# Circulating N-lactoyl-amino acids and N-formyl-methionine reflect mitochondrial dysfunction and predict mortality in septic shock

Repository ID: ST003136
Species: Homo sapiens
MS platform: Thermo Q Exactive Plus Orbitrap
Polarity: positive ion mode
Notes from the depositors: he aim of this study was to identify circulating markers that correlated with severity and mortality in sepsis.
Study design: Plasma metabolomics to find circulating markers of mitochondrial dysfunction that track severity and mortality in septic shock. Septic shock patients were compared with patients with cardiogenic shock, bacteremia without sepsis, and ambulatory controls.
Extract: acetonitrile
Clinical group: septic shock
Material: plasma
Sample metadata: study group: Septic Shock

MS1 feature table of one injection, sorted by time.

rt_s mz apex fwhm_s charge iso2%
186 308.183 1.1e5 10 - -
186 269.126 7.5e4 7 - -
187 295.066 1.2e6 5 1 -
187 181.010 3.2e5 6 - -
187 80.948 1.9e5 24 - -
187 200.997 7.8e4 26 - -
188 182.104 5.5e5 5 - -
188 74.096 4.5e5 13 - -
188 267.009 2.9e5 12 - -
188 83.278 1.5e5 6 - -
188 282.983 6.6e4 7 - -
188 110.035 6.1e4 7 - -
188 83.389 5.8e4 7 - -
188 118.065 5.1e4 16 - -
188 175.054 4.8e4 11 - -
188 218.139 4.7e4 9 - -
188 197.001 4.6e4 25 - -
190 257.113 7.8e5 9 - -
190 273.084 7.2e5 5 1 -
190 396.162 3.0e5 6 - -
190 195.099 2.8e5 7 - -
190 190.050 2.7e5 26 - -
190 325.017 2.5e5 6 - -
190 272.087 1.8e5 5 - -
190 481.068 1.6e5 6 - -
190 382.976 9.1e4 6 - -
190 289.041 8.9e4 6 - -
190 315.203 8.7e4 10 - -
190 324.967 7.5e4 8 - -
190 119.035 6.5e4 5 - -
190 481.018 5.9e4 7 - -
190 379.194 5.1e4 7 - -
191 245.077 1.0e6 8 1 -
191 114.059 9.3e5 14 - -
191 80.948 5.8e5 13 - -
191 188.071 4.9e5 12 1 -
191 360.274 4.5e5 13 - -
191 114.091 4.3e5 9 - -
191 158.118 4.2e5 6 - -
191 251.102 3.1e5 6 - -
191 274.201 3.1e5 12 - -
191 399.162 2.9e5 5 - -
191 267.059 2.9e5 6 - -
191 530.103 2.3e5 8 - -
191 82.945 2.2e5 12 - -
191 186.076 2.0e5 8 - -
191 96.922 1.8e5 14 - -
191 426.321 1.6e5 23 - -
191 337.142 1.4e5 8 - -
191 294.957 9.5e4 5 - -
191 495.147 8.5e4 5 - -
192 370.172 7.8e5 7 - -
192 370.208 6.5e5 12 1 -
192 268.104 3.0e5 11 - -
192 193.163 2.7e5 5 - -
192 245.027 2.7e5 7 - -
192 96.008 1.1e5 5 - -
192 360.203 1.0e5 6 - -
193 339.141 1.1e6 9 1 -
193 249.107 8.0e5 7 - -
193 114.075 6.3e5 13 - -
193 152.022 3.1e5 9 - -
193 317.056 9.4e4 32 - -
193 258.116 9.3e4 8 - -
194 114.060 1.2e6 12 - -
194 114.026 1.0e6 6 - -
194 172.119 1.0e6 9 - -
194 114.733 4.9e5 11 - -
194 113.404 4.9e5 11 - -
194 114.099 2.0e5 12 - -
194 114.046 1.8e5 7 - -
194 450.201 9.2e4 11 - -
194 254.824 8.2e4 13 - -
195 371.167 7.7e5 9 1 -
195 358.258 4.9e5 13 - -
195 258.108 4.1e5 12 - -
195 124.087 3.7e5 98 - -
195 284.185 3.1e5 13 - -
195 155.093 1.4e5 14 - -
195 196.865 9.5e4 11 - -
195 86.070 9.5e4 11 - -
197 112.051 8.8e5 13 - -
197 358.208 5.1e5 8 1 -
197 86.071 2.8e5 12 - -
198 226.082 5.9e5 13 - -
198 279.131 5.1e5 7 - -
198 302.196 2.1e5 12 - -
198 71.048 9.4e4 12 - -
199 288.130 2.6e5 7 - -
199 99.043 2.5e5 12 - -
199 302.139 2.2e5 7 - -
199 72.044 8.4e4 9 - -
200 356.192 8.1e5 7 1 -
200 330.227 6.0e5 18 1 -
200 114.734 3.3e5 9 - -
200 79.228 1.1e5 6 - -
200 79.006 7.8e4 6 - -
201 127.123 2.1e5 6 - -
201 167.069 1.1e5 8 - -
202 96.044 1.2e5 12 - -
